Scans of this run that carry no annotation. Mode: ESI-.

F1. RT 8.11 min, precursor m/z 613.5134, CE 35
strong (>30%): 495.4598 214.0305 473.2888 329.1849 355.3319 544.6705 138.9537 374.2867 297.7306

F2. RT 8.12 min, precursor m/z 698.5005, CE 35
strong (>30%): 158.9756 115.9209 100.9336
medium (5-30%): 458.0206 628.3032 407.1078 153.8313 348.1102 643.6980 206.1490 368.1273 233.1158 115.9166

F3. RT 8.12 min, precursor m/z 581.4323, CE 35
strong (>30%): 104.9530 98.8704 121.8499 485.6946 227.8638 144.8802 302.7803

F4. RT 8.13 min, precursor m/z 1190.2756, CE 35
strong (>30%): 675.0318 1038.6030 215.7585 281.3029 157.9355 134.8559 111.8447

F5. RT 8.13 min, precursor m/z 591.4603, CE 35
strong (>30%): 541.6725 104.9629 179.1290 162.0277 138.8208

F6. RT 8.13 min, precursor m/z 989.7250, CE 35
strong (>30%): 943.7774 781.7571 284.0245 319.2458 351.3787 161.8403 101.8960 104.9632

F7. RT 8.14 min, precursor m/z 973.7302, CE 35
strong (>30%): 795.5600 777.5560 411.7252 510.5192 488.0994 711.6147 627.6550 408.2888 261.2339 185.9489 164.7999 150.0047

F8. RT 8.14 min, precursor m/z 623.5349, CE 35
strong (>30%): 104.9666 444.3023 102.9417 95.8949 439.2768 94.0587 95.8567

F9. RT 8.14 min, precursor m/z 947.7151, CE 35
strong (>30%): 709.1028 902.9810 455.5200 410.9733 641.8701 306.7387 724.6755 502.9803 164.8073 115.9796

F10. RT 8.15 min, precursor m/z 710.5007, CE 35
strong (>30%): 158.9757 100.9336 115.9207
medium (5-30%): 112.9858 274.7873 677.5038 409.4651 203.7788

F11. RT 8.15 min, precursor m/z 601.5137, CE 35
strong (>30%): 555.3704 433.7403 404.4672 102.1373 597.2056 351.3304 203.1696

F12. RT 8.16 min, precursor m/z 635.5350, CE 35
strong (>30%): 84.0086 393.4203 256.7486 408.4674 129.9315 187.8935 170.0166 107.1069

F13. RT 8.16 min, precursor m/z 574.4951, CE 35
strong (>30%): 528.2772 166.9232 402.0233 564.0051 144.8959 275.7237 288.1747 473.5482 139.0034 398.8625

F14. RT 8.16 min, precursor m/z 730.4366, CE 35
strong (>30%): 686.4313 554.3339 596.3853 464.2838
medium (5-30%): 462.2816 552.3353 463.2859 553.3358 595.3858 241.2145 129.8992 180.8851 135.9451 112.9848 105.0442 97.0266 93.9699

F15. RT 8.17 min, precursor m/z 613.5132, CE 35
strong (>30%): 331.1196 585.9647 105.0415 353.1119 359.0312 200.9993

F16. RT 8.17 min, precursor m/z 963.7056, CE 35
strong (>30%): 647.8672 869.6707 175.1561 123.9700 105.0716 97.0993

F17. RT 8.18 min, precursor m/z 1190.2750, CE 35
strong (>30%): 1090.9197 392.0618 331.7263 265.8964 544.6295 700.9042 339.7108 433.3878 166.0395

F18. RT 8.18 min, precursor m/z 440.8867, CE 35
strong (>30%): 174.9550 304.9126
medium (5-30%): 146.9604 112.9333 153.8336

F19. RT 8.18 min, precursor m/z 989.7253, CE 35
strong (>30%): 943.6844 943.7855
medium (5-30%): 887.4152 529.5884 313.1584 538.9167 927.5326 731.4890 176.9334 151.1322 162.1994 122.9800 118.9841 98.9618

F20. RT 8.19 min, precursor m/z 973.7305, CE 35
strong (>30%): 795.5605 777.5519 909.6470 535.1835 485.4852 632.1004
medium (5-30%): 124.9286 102.9385 104.9220

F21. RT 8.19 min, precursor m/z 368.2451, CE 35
strong (>30%): 324.0916 296.0973 224.0760 104.9834 116.8874 97.9507 199.0445
medium (5-30%): 83.8851 117.0201 85.0785 76.9604

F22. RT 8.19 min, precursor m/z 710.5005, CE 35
strong (>30%): 158.9757 100.9337 115.9208
medium (5-30%): 112.9856 701.5083 359.7893 529.9675 461.4286 251.9108 448.4692 342.1810 512.8627 335.2572 219.8938

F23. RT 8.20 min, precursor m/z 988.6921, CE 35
strong (>30%): 942.6828 942.7830
medium (5-30%): 300.9026 274.2031 192.1996 249.8859 164.1113 144.9484 114.9418 103.8663 109.9065

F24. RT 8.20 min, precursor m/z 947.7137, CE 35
strong (>30%): 741.7329 759.7150 811.8200 544.7443 113.0874 127.0929 104.9511

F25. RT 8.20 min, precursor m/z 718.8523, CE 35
strong (>30%): 174.9564 672.3625 242.9441 378.9205 310.8702
medium (5-30%): 207.8618 365.0926 609.7323 669.5468 442.2778 282.9156 271.2787

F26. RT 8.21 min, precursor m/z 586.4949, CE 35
strong (>30%): 586.4968 480.2935 540.3507
medium (5-30%): 105.0162 191.0076 465.9943 176.8457 98.9654

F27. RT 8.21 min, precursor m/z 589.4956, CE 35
strong (>30%): 112.9850 248.9589
medium (5-30%): 316.9459 462.7140 448.2881 483.2523 189.8881 454.3664 248.8979 455.4814

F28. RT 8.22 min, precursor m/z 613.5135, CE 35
strong (>30%): 220.2065 175.1989 555.0596 204.9142

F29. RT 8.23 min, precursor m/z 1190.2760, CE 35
strong (>30%): 245.1097 700.4963 559.9380 346.0848 432.4998 495.4779 730.5874 669.5293 642.9899 164.9505 133.9886 124.1505 125.0509 142.9905

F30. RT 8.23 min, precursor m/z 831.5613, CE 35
strong (>30%): 786.4454 772.5805
medium (5-30%): 112.9849 255.2312 281.2476 775.1126 534.8337 284.2506 388.8488 440.6871 500.5660 140.0273 192.9576 127.8294 97.0302 98.9502

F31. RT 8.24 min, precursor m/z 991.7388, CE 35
strong (>30%): 434.8615 710.1912 269.1921 312.8229 512.2081 281.1602 366.3926 915.9046 167.8137 193.9134 274.8012 288.7619 197.9404 149.0952

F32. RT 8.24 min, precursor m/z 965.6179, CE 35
strong (>30%): 112.9849 769.6204 274.7845 217.9548 209.0254 121.0588 147.9105 104.9332

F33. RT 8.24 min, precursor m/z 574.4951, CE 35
strong (>30%): 574.4988 528.2759 530.4044 194.9402 142.9237 103.8968 357.7164

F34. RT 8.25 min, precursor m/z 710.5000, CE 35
strong (>30%): 115.9210 158.9757 100.9335 112.9856 592.3983 455.0923 200.2040 175.9309 104.9340 162.9887

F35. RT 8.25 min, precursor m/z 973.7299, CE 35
strong (>30%): 795.5589 964.5511 594.5566 777.5527 490.1793 439.7852
medium (5-30%): 879.1348 916.8818 122.9001

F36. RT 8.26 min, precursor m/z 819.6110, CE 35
strong (>30%): 769.6196
medium (5-30%): 168.0423 440.1878 780.9540 645.4190 706.9500 777.6472 227.0675 205.1012 104.9800 223.7695 141.8888 105.0193

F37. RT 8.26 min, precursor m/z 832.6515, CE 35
strong (>30%): 772.6305 786.4426 772.5742 281.2465 255.2317
medium (5-30%): 168.0422 112.9849 283.2632 309.2787 634.8226 684.8560 482.7633 391.4782 344.3946 187.0443 146.0709 104.9498 114.0057

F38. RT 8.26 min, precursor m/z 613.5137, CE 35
strong (>30%): 181.1962 112.9851 124.0969 209.0453 499.3072 265.3280 114.9353 83.9167

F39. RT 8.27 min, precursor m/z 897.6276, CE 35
strong (>30%): 771.6276 112.9849 789.4207 880.2934 587.4380 239.0963 413.0342 282.0972 171.8427 134.0362 111.1453

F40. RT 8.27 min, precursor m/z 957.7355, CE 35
strong (>30%): 911.6489 507.7932 741.9755 607.7460 944.8488 459.4286 254.0435 377.8222 371.7288 196.8034 244.1116 133.0677 184.8765 147.0645 119.0420 108.9090 130.9955
medium (5-30%): 110.9306

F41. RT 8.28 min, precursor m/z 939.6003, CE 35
strong (>30%): 112.9849 761.4246 743.6033 815.3665 439.2104 311.9034 432.2065 765.0862 488.9791 633.4478 266.8733
medium (5-30%): 288.2766 216.8607 281.1806 104.9327 139.0397 129.0798 132.0221

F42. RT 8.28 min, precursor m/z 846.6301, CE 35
strong (>30%): 665.6860 337.8259 279.0980 394.1984 424.6690 228.8996 261.1552 146.0918 163.9595 132.9566 97.1059 94.0699

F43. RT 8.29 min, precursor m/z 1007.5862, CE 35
strong (>30%): 112.9849 653.9607 624.6509 564.6322
medium (5-30%): 207.8679 228.7746 238.8275 131.9162 158.0390 111.0837 114.0354

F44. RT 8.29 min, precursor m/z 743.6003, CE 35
strong (>30%): 697.3786 281.1770 595.8979 565.2891 182.7757 446.4871 198.9325 105.1133
medium (5-30%): 93.9530 95.0228 99.0955

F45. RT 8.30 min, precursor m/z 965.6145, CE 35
strong (>30%): 112.9849 769.6221
medium (5-30%): 865.6969 904.0037 403.8459 333.1710 387.0280 219.8132 153.8312 124.8349

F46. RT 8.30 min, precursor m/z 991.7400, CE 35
strong (>30%): 112.9849 795.6393 466.7542 164.9259 200.0259 184.2000 175.1243 178.1070 153.8641 139.0598 108.9887 110.0459 109.1171

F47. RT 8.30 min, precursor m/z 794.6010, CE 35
strong (>30%): 744.6078
medium (5-30%): 168.0420 706.4758 332.2748 258.8886 230.0001 166.1290 219.1619 161.8574 150.9709 144.0860 153.0628
weak (<5%): 135.9027

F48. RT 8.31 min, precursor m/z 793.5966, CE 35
strong (>30%): 743.6041
medium (5-30%): 168.0418

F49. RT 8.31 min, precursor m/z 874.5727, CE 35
strong (>30%): 112.9850 438.4249 444.0570 353.6630 211.2562 183.0879 143.1441 144.8810 137.8735
medium (5-30%): 110.8427

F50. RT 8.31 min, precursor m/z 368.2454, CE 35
strong (>30%): 324.0918 296.0967 224.0762 199.0439
medium (5-30%): 336.3715 77.9312 80.9376 203.1225

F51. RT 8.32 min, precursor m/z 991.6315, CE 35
strong (>30%): 795.6355 112.9849
medium (5-30%): 180.9721 592.6219 416.1800 445.0864 439.3596 784.9284 264.1237 436.1394 252.8371 159.9280 132.1460 148.0471 115.0197

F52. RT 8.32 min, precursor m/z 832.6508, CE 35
strong (>30%): 281.2469 772.5834 283.2629
medium (5-30%): 786.4473 112.9849 654.3474
weak (<5%): 177.1360 289.1868 163.9789 127.9106

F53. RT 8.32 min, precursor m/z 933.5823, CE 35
strong (>30%): 174.9551 146.9603
medium (5-30%): 372.7079 554.8757 245.0409 440.1381 333.9168 290.6807 155.0709 226.2308 358.9724 199.2134 164.9988 112.0039 105.0029 98.0411

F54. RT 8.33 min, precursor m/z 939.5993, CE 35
strong (>30%): 112.9849 743.6061 795.6366 761.4213
medium (5-30%): 180.9722 270.0875 432.1710 504.7417 244.7626 189.8373 169.1116 133.9138 124.0285 106.0491

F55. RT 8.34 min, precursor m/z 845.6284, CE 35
strong (>30%): 796.6389
medium (5-30%): 168.0421
weak (<5%): 689.1654

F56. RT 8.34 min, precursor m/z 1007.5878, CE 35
strong (>30%): 112.9849 570.1234 934.3520 530.2120 566.2721 479.0788 543.2030 916.6578 105.0243 438.7680
medium (5-30%): 167.8983 211.9948 217.7632 156.0753 131.0825 107.9771 106.9894 99.9818

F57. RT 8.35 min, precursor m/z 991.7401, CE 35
strong (>30%): 112.9849 795.6357
medium (5-30%): 180.9720 962.0002 855.6516 643.2581 654.6221 168.0424
weak (<5%): 132.8311 178.8301 157.1539 130.8237

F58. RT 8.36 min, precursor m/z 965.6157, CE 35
strong (>30%): 112.9849 769.6135 552.5189 536.1360
medium (5-30%): 165.1553 169.0459 98.9187

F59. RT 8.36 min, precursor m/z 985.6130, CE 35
strong (>30%): 174.9552 146.9603
medium (5-30%): 665.1627 311.9853 323.1548 792.4670 646.3906 562.1573 496.0383 185.0888 295.9312 191.9882 193.1275 152.0580
weak (<5%): 136.8443

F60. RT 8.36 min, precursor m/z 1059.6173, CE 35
strong (>30%): 112.9849 248.9591
medium (5-30%): 270.8889 783.7084 282.9717 252.2489 139.8637 114.1293 112.0994 131.0165

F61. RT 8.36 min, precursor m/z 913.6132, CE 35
strong (>30%): 867.6007 795.6346 102.9561
medium (5-30%): 777.5438 506.2725 775.0097 382.2296 238.9934 470.5074 532.0616 227.7972 319.9951 405.9029 189.1999 149.8905 114.9335 102.9593

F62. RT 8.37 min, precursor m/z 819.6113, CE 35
strong (>30%): 769.6192
medium (5-30%): 168.0417 340.9561 382.2951 694.4043 159.9914 202.9033 157.0137 131.9131
weak (<5%): 109.9449 94.8564

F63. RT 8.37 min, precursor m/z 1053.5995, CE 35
strong (>30%): 174.9548 146.9600 242.9413
medium (5-30%): 684.1002 761.0796 629.9024 851.9797 774.9899 523.7209 506.1577 775.1943 159.9162 161.1884 141.9186 116.1001 126.0077

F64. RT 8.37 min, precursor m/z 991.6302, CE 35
strong (>30%): 112.9849 795.6356
medium (5-30%): 180.9719 281.2477 929.5217 698.2919 251.8003 219.9912 613.4924 242.1296 106.8498

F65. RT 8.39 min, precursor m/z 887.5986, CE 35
strong (>30%): 769.6209 437.4074 102.9561 231.1511 178.7952 182.2184 135.0979 114.1524
medium (5-30%): 94.1136 92.9752

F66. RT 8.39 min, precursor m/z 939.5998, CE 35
strong (>30%): 761.4201 112.9848 893.6185 743.6069 530.4039 537.7758 536.0839 509.2519 294.8976 105.0469 255.9937 205.8223
medium (5-30%): 105.0501 111.8723 103.9876

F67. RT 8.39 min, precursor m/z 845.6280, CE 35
strong (>30%): 796.6387
medium (5-30%): 168.0422 769.6189 644.1810 359.8203 626.9531 329.4033
weak (<5%): 521.9113

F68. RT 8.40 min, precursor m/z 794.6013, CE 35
strong (>30%): 744.6097 475.5450 225.8916 381.0184 225.7896 282.3522 200.9505
medium (5-30%): 144.8746 129.8853 102.9128 87.9988 120.8496 110.0279 86.0322

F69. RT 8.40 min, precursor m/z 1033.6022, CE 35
strong (>30%): 112.9848
medium (5-30%): 329.3105 536.6628 644.1472 558.7586 291.8925 151.8252 218.9812 153.8736 144.8202

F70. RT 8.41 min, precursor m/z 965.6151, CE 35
strong (>30%): 112.9849 769.6203
medium (5-30%): 180.9721 815.7645 648.2278 251.0925 162.1975 117.0362 104.9455

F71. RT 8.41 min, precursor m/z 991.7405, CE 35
strong (>30%): 795.6359 112.9849
medium (5-30%): 180.9720 827.9905 669.4465 342.7438 426.6921 265.2946 840.3746 185.8946 126.9158 121.1188 115.9483 128.9855 132.8931 107.9725

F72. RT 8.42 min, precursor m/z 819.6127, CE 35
strong (>30%): 769.6194
medium (5-30%): 168.0418

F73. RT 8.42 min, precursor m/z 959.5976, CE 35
strong (>30%): 174.9549 146.9604
medium (5-30%): 661.9003 849.8618 810.1961 479.0909 676.2579 944.0092 356.4127 324.1945 240.0209 756.6813 132.0114 156.8951 100.8582

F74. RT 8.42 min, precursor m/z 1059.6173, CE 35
strong (>30%): 112.9850 517.8771 214.2666 234.0420 200.1219 104.9122 111.0852 104.9082

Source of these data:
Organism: Homo sapiens
Acquired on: Obitrap ID-X Tribrid
Study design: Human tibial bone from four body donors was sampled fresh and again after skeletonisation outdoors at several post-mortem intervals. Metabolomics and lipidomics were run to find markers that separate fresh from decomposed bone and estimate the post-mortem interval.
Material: tibial bone
Clinical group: deceased body donor
Method: HILIC, negative ESI, metabolomics
Time: 2-10 days (fresh, pre-placement)
Decomposition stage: Fresh
Study: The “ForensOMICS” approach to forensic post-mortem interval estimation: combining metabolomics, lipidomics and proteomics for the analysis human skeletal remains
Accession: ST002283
